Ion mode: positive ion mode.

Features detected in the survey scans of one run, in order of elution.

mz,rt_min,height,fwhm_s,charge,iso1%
158.957,1.58,3.7e1,5,-,-
229.155,1.58,3.3e1,5,-,-
381.084,1.58,2.9e1,6,-,-
673.161,1.58,2.0e1,5,-,-
130.964,1.59,4.1e1,10,-,-
158.961,1.62,5.5e1,6,-,-
307.081,1.62,2.9e1,6,2,28
275.994,1.63,1.6e1,4,-,-
129.016,1.64,1.8e1,4,-,-
228.969,1.66,3.6e1,6,-,-
124.047,1.66,1.9e1,5,-,-
143.959,1.68,2.7e1,19,-,-
381.072,1.68,1.3e1,3,-,-
114.967,1.68,1.2e1,8,-,-
256.968,1.69,1.5e1,4,-,-
128.949,1.70,3.4e1,8,-,-
259.955,1.71,1.5e1,4,-,-
182.085,1.71,1.3e1,3,-,-
118.944,1.71,1.3e1,5,-,-
145.928,1.73,2.2e1,5,-,-
170.079,1.75,1.8e1,2,-,-
127.037,1.75,1.5e1,5,-,-
121.065,1.78,3.5e1,5,-,-
186.963,1.78,2.2e1,3,-,-
293.030,1.78,1.2e1,6,-,-
130.052,1.79,6.3e1,6,-,-
696.074,1.80,4.4e1,4,-,-
130.968,1.80,4.2e1,15,-,-
278.568,1.80,2.6e1,4,-,-
349.055,1.80,1.8e1,4,-,-
539.128,1.80,1.3e1,7,-,-
117.937,1.81,1.9e1,17,-,-
229.152,1.83,5.7e1,3,-,-
128.954,1.83,3.9e1,10,-,-
128.951,1.84,3.8e1,5,-,-
524.188,1.86,2.3e1,5,-,-
409.080,1.86,1.8e1,6,-,-
666.065,1.87,5.4e1,3,1,47
119.048,1.87,4.8e1,3,-,-
298.557,1.87,3.5e1,3,-,-
245.064,1.87,2.1e1,3,-,-
189.954,1.89,4.3e1,3,-,-
241.158,1.89,3.9e1,7,-,-
213.979,1.89,3.7e1,4,-,-
219.132,1.89,3.1e1,3,-,-
113.965,1.89,5.2e1,9,-,-
269.158,1.89,4.4e1,6,-,-
229.156,1.89,3.8e1,4,-,-
279.103,1.90,1.7e1,3,-,-
111.017,1.93,1.3e1,7,-,-
169.013,1.94,4.1e1,4,-,-
186.954,1.94,2.1e1,5,-,-
306.032,1.96,1.3e1,4,-,-
219.133,1.99,2.6e1,3,-,-
117.937,2.00,1.4e1,5,-,-
649.224,2.00,1.3e1,4,-,-
116.069,2.03,2.2e1,4,-,-
288.206,2.04,2.6e1,4,-,-
114.967,2.07,2.0e1,3,-,-
111.019,2.07,1.3e1,4,-,-
141.959,2.08,6.2e1,18,-,-
261.054,2.08,1.3e1,7,-,-
159.967,2.09,1.2e1,4,-,-
143.961,2.10,1.9e1,9,-,-
184.059,2.11,2.7e1,4,-,-
307.082,2.14,1.8e1,5,-,-
115.966,2.14,1.6e1,18,-,-
128.955,2.16,4.7e1,4,-,-
481.103,2.18,2.7e1,3,-,-
128.952,2.20,5.2e1,21,-,-
186.956,2.23,3.6e1,7,-,-
306.043,2.26,2.2e1,3,-,-
335.131,2.27,3.4e1,3,-,-
111.021,2.27,2.3e1,10,-,-
296.127,2.27,1.9e1,3,-,-
166.085,2.27,1.4e1,9,-,-
186.959,2.28,3.0e1,5,-,-
206.042,2.30,1.8e1,5,-,-
540.120,2.30,1.3e1,3,-,-
141.053,2.31,1.4e1,3,-,-
189.124,2.32,4.8e1,2,-,-
374.101,2.36,2.4e1,3,-,-
162.022,2.37,1.3e1,8,-,-
271.077,2.38,2.5e1,4,-,-
179.050,2.38,2.3e1,7,-,-
143.958,2.38,1.4e1,10,-,-
318.168,2.38,1.4e1,4,-,-
166.081,2.40,1.4e1,7,-,-
121.086,2.42,3.1e1,3,-,-
149.952,2.42,1.3e1,8,-,-
305.121,2.43,6.2e1,3,-,-
145.926,2.48,1.9e1,3,-,-
141.959,2.49,6.4e1,73,-,-
111.019,2.53,2.8e1,14,-,-
143.957,2.53,1.8e1,11,-,-
130.969,2.54,6.0e1,5,-,-
168.089,2.55,1.6e1,3,-,-
149.059,2.55,5.2e1,3,-,-
452.164,2.55,1.9e1,6,-,-
117.930,2.55,1.3e1,2,-,-
103.054,2.56,2.1e1,3,-,-
156.969,2.56,1.3e1,6,-,-
186.956,2.57,4.2e1,5,-,-
111.982,2.57,1.4e1,4,-,-
195.127,2.58,1.4e1,6,-,-
137.058,2.59,5.6e1,3,-,-
434.157,2.60,5.0e1,6,-,-
317.177,2.62,1.4e1,4,-,-
169.049,2.64,1.8e1,4,-,-
249.126,2.66,3.8e1,3,-,-
382.169,2.66,1.8e1,3,-,-
261.040,2.66,4.1e1,3,-,-
171.993,2.66,1.4e1,3,-,-
171.063,2.67,1.8e1,3,-,-
130.966,2.68,7.0e1,19,-,-
182.966,2.71,1.3e1,4,-,-
117.932,2.71,1.5e1,5,-,-
100.512,2.72,1.2e1,3,-,-
112.011,2.73,1.4e1,4,-,-
158.083,2.76,1.8e1,3,-,-
115.966,2.76,1.5e1,2,-,-
112.017,2.77,1.5e1,6,-,-
308.089,2.78,6.3e1,3,-,-
159.965,2.79,1.4e1,5,-,-
117.937,2.80,1.7e1,6,-,-
111.979,2.81,1.3e1,11,-,-
143.957,2.82,1.6e1,4,-,-
233.150,2.85,5.6e1,3,-,-
219.051,2.85,1.9e1,4,-,-
130.963,2.86,6.4e1,5,-,-
132.101,2.86,1.5e1,3,-,-
115.965,2.87,1.8e1,9,-,-
112.962,2.88,1.4e1,7,-,-
100.507,2.89,1.2e1,7,-,-
179.127,2.91,2.2e1,2,-,-
143.957,2.92,1.5e1,4,-,-
135.100,2.93,4.5e1,4,-,-
243.134,2.93,2.5e1,3,-,-
145.934,2.93,2.3e1,5,-,-
335.114,2.94,2.9e1,2,-,-
186.957,2.96,4.8e1,24,-,-
100.506,3.02,1.2e1,12,-,-
112.016,3.06,2.0e1,13,-,-
115.962,3.06,1.9e1,4,-,-
114.971,3.08,1.8e1,21,-,-
229.151,3.10,4.1e1,3,-,-
111.020,3.10,3.2e1,7,-,-
110.017,3.10,1.3e1,4,-,-
115.965,3.13,2.0e1,4,-,-
229.156,3.14,3.7e1,3,-,-
186.954,3.14,3.6e1,9,-,-
145.932,3.15,2.2e1,5,-,-
182.977,3.15,1.2e1,5,-,-
159.964,3.18,1.3e1,3,-,-
146.059,3.20,4.3e1,2,-,-
130.062,3.20,1.9e1,3,-,-
353.088,3.22,4.8e1,3,-,-
249.071,3.22,3.7e1,4,-,-
442.030,3.22,2.5e1,4,-,-
427.069,3.22,1.3e1,2,-,-
112.959,3.22,1.3e1,3,-,-
599.148,3.24,2.7e1,3,-,-
182.972,3.25,1.7e1,5,-,-
110.018,3.26,1.4e1,10,-,-
113.964,3.29,7.1e1,89,-,-
171.996,3.29,1.6e1,4,-,-
494.161,3.30,2.2e1,2,-,-
145.933,3.30,2.0e1,7,-,-
419.110,3.32,2.4e1,2,-,-
182.959,3.32,2.0e1,7,-,-
209.149,3.35,2.0e1,3,-,-
599.163,3.38,4.1e1,6,-,-
190.052,3.38,2.5e1,5,-,-
186.957,3.41,4.7e1,27,-,-
111.981,3.41,1.8e1,21,-,-
159.964,3.41,1.7e1,9,-,-
259.115,3.42,1.6e1,8,-,-
147.045,3.44,3.2e1,4,-,-
100.508,3.44,1.5e1,9,-,-
156.968,3.45,1.5e1,6,-,-
114.976,3.46,1.7e1,4,-,-
182.975,3.47,1.6e1,4,-,-
110.017,3.47,1.4e1,10,-,-
112.015,3.48,1.6e1,13,-,-
111.985,3.50,2.5e1,4,-,-
145.932,3.52,2.1e1,5,-,-
115.966,3.54,2.2e1,6,-,-
233.978,3.55,3.5e1,4,-,-
163.099,3.55,3.4e1,6,-,-
127.075,3.56,3.7e1,3,-,-
457.107,3.57,2.9e1,5,1,30
114.972,3.58,1.5e1,7,-,-
115.961,3.59,1.6e1,3,-,-
613.133,3.59,6.6e1,5,-,-
437.169,3.59,2.2e1,4,-,-
619.094,3.59,1.4e1,4,-,-
607.602,3.60,7.0e1,3,-,-
1162.293,3.60,6.0e1,3,-,-
436.175,3.60,5.9e1,8,-,-
634.060,3.60,5.7e1,3,-,-
1215.207,3.60,4.2e1,2,-,-
579.128,3.61,6.4e1,3,-,-
603.128,3.61,6.0e1,4,-,-
130.157,3.62,1.5e1,3,-,-
436.169,3.64,6.0e1,6,-,-
186.954,3.64,3.8e1,4,-,-
467.118,3.66,5.5e1,3,-,-
449.104,3.66,4.9e1,4,-,-
727.187,3.66,2.1e1,4,-,-
141.960,3.67,5.0e1,7,-,-
115.964,3.67,2.1e1,10,-,-
212.164,3.67,1.4e1,2,-,-
393.154,3.67,1.3e1,4,-,-
191.139,3.69,1.4e1,4,-,-
186.958,3.70,4.1e1,4,-,-
114.969,3.70,1.6e1,3,-,-
113.963,3.70,6.9e1,30,-,-
773.213,3.70,2.7e1,3,-,-
743.194,3.71,4.2e1,4,-,-
667.847,3.74,1.7e1,6,2,76
156.965,3.74,1.6e1,11,-,-
727.201,3.74,1.5e1,2,-,-
186.956,3.75,4.8e1,8,-,-
407.172,3.75,2.4e1,6,-,-
158.002,3.75,1.4e1,12,-,-
112.018,3.76,1.7e1,7,-,-
265.155,3.77,5.7e1,3,-,-
452.162,3.77,2.0e1,3,-,-
609.109,3.80,5.4e1,3,-,-
683.068,3.80,3.1e1,6,-,-
924.625,3.80,2.9e1,4,1,66
724.060,3.80,2.5e1,4,-,-
615.145,3.80,1.8e1,4,-,-
1184.260,3.81,2.5e1,3,-,-
599.106,3.81,1.9e1,5,-,-
112.958,3.81,1.4e1,4,-,-
145.927,3.84,2.0e1,3,-,-
143.959,3.84,1.5e1,10,-,-
112.011,3.85,1.4e1,4,-,-
579.125,3.86,6.4e1,3,-,-
1741.412,3.86,2.4e1,3,-,-
675.093,3.86,1.5e1,3,-,-
1199.198,3.87,4.1e1,3,-,-
156.970,3.87,1.8e1,6,-,-
587.135,3.88,5.6e1,3,-,-
600.604,3.88,2.5e1,3,-,-
620.073,3.88,1.4e1,7,-,-
115.968,3.89,1.7e1,6,-,-
141.960,3.90,4.1e1,9,-,-
159.962,3.90,1.5e1,5,-,-
645.154,3.92,1.4e1,4,-,-
667.089,3.92,5.7e1,4,-,-
334.038,3.92,1.5e1,4,-,-
667.078,3.93,6.0e1,4,-,-
1276.236,3.93,5.6e1,3,-,-
545.039,3.93,5.3e1,4,-,-
627.149,3.93,4.9e1,3,-,-
1243.284,3.93,2.3e1,2,-,-
625.132,3.93,1.7e1,5,-,-
333.039,3.94,3.6e1,4,-,-
664.559,3.94,1.9e1,3,-,-
215.121,3.96,1.6e1,2,-,-
757.206,3.97,5.2e1,5,1,32
186.960,3.97,3.9e1,3,-,-
179.069,3.97,1.7e1,3,-,-
147.043,3.97,1.2e1,5,-,-
422.156,3.97,4.1e1,2,-,-
115.962,3.97,1.6e1,11,-,-
640.278,3.98,3.6e1,4,-,-
100.509,3.98,1.3e1,5,-,-
110.016,3.98,1.2e1,6,-,-
114.971,3.99,1.6e1,6,-,-
128.951,4.00,6.1e1,34,-,-
169.978,4.01,1.6e1,7,-,-
411.199,4.02,2.5e1,3,-,-
110.020,4.02,1.3e1,6,-,-
652.809,4.03,6.9e1,3,-,-
653.302,4.03,5.7e1,3,-,-
191.144,4.03,4.2e1,3,-,-
227.170,4.03,1.9e1,4,-,-
186.955,4.03,3.9e1,2,-,-
127.073,4.03,2.5e1,4,-,-
591.607,4.05,6.4e1,2,2,93
1151.267,4.05,5.0e1,3,-,-
603.100,4.05,3.2e1,4,-,-
1695.457,4.06,5.6e1,3,-,-
593.108,4.06,5.1e1,2,1,48
659.085,4.06,2.9e1,4,-,-
568.991,4.08,2.6e1,5,-,-
1069.110,4.08,5.9e1,3,-,-
958.137,4.08,4.3e1,3,-,-
141.960,4.08,4.1e1,4,-,-
959.120,4.08,3.0e1,4,-,-
613.151,4.08,1.8e1,4,-,-
293.062,4.09,4.8e1,3,-,-
431.097,4.12,6.5e1,3,-,-
151.039,4.13,6.4e1,3,-,-
112.016,4.13,1.9e1,10,-,-
902.123,4.14,1.3e1,4,-,-
310.034,4.15,3.3e1,5,-,-
667.078,4.15,1.5e1,6,-,-
279.525,4.15,1.4e1,3,-,-
1151.268,4.16,5.3e1,2,-,-
330.552,4.16,4.3e1,3,-,-
1184.210,4.16,3.9e1,3,-,-
588.120,4.16,3.7e1,3,-,-
1694.434,4.16,3.3e1,2,-,-
901.151,4.16,1.7e1,4,-,-
331.045,4.16,1.5e1,3,-,-
636.069,4.16,1.2e1,3,-,-
1182.220,4.17,6.7e1,5,-,-
592.102,4.17,6.1e1,4,-,-
186.959,4.17,3.5e1,12,-,-
900.631,4.17,2.8e1,2,-,-
618.568,4.17,2.0e1,5,-,-
331.549,4.17,1.9e1,3,-,-
589.135,4.17,1.2e1,5,-,-
310.038,4.18,3.1e1,6,-,-
563.201,4.19,3.0e1,3,-,-
362.094,4.20,1.3e1,7,-,-
128.954,4.21,5.3e1,7,-,-
111.982,4.21,2.0e1,17,-,-
169.974,4.21,1.4e1,5,-,-
110.017,4.23,1.5e1,7,-,-
757.216,4.24,2.6e1,5,-,-
612.153,4.25,1.8e1,3,-,-
114.967,4.25,1.5e1,11,-,-
112.013,4.26,2.6e1,4,-,-
145.926,4.26,1.7e1,4,-,-
449.095,4.28,4.2e1,5,-,-
653.075,4.28,2.3e1,3,-,-
648.575,4.29,2.8e1,4,-,-
689.103,4.29,1.4e1,3,-,-
529.039,4.30,4.7e1,4,-,-
694.075,4.30,1.9e1,4,-,-
621.618,4.31,1.3e1,4,-,-
143.958,4.32,1.3e1,3,-,-
112.017,4.33,1.8e1,5,-,-
115.964,4.34,1.8e1,4,-,-
128.951,4.35,6.6e1,9,-,-
141.957,4.35,4.9e1,10,-,-
111.018,4.36,4.5e1,18,-,-
186.962,4.36,3.8e1,5,-,-
154.997,4.36,2.0e1,3,-,-
105.035,4.37,3.1e1,3,-,-
664.068,4.39,4.9e1,2,-,-
597.154,4.39,3.2e1,5,-,-
665.087,4.39,2.9e1,6,-,-
681.102,4.41,5.7e1,4,-,-
1305.272,4.41,2.4e1,4,-,-
840.130,4.42,4.9e1,5,-,-
809.181,4.42,4.8e1,3,-,-
801.191,4.42,3.9e1,5,-,-
785.182,4.42,3.0e1,4,-,-
724.088,4.42,1.6e1,3,-,-
841.127,4.43,6.1e1,3,1,43
627.481,4.43,5.1e1,5,-,-
559.060,4.43,2.9e1,3,-,-
579.174,4.47,5.1e1,9,-,-
110.016,4.47,1.5e1,4,-,-
611.148,4.48,3.9e1,9,-,-
737.082,4.49,4.5e1,4,-,-
737.747,4.49,1.4e1,4,-,-
801.224,4.50,6.1e1,4,-,-
737.406,4.50,2.5e1,5,-,-
111.985,4.50,2.4e1,9,-,-
339.076,4.50,1.6e1,6,-,-
169.973,4.50,1.6e1,6,-,-
112.958,4.50,1.5e1,8,-,-
127.038,4.50,1.4e1,5,-,-
141.958,4.51,6.2e1,22,-,-
771.217,4.51,5.9e1,4,-,-
653.125,4.52,3.7e1,5,-,-
145.931,4.53,1.9e1,14,-,-
716.146,4.53,1.8e1,4,-,-
594.150,4.53,1.4e1,3,-,-
339.081,4.55,1.3e1,5,-,-
128.951,4.57,6.6e1,11,-,-
609.166,4.57,3.1e1,3,-,-
139.987,4.57,1.6e1,12,-,-
186.958,4.57,5.1e1,2,-,-
111.017,4.58,4.3e1,19,-,-
115.967,4.58,2.5e1,6,-,-
143.959,4.59,1.8e1,14,-,-
100.507,4.59,1.6e1,8,-,-
114.971,4.59,1.5e1,5,-,-
110.018,4.60,2.3e1,7,-,-
112.014,4.60,1.9e1,5,-,-
302.213,4.60,1.3e1,4,-,-
581.155,4.61,4.9e1,3,-,-
356.234,4.63,3.6e1,3,-,-
233.081,4.63,3.6e1,3,-,-
100.511,4.63,1.2e1,9,-,-
669.160,4.64,6.3e1,4,-,-
543.188,4.65,5.1e1,4,-,-
521.187,4.65,3.1e1,5,-,-
670.154,4.65,2.3e1,3,-,-
332.021,4.68,3.0e1,2,-,-
545.195,4.68,1.9e1,3,-,-
158.003,4.68,1.6e1,3,-,-
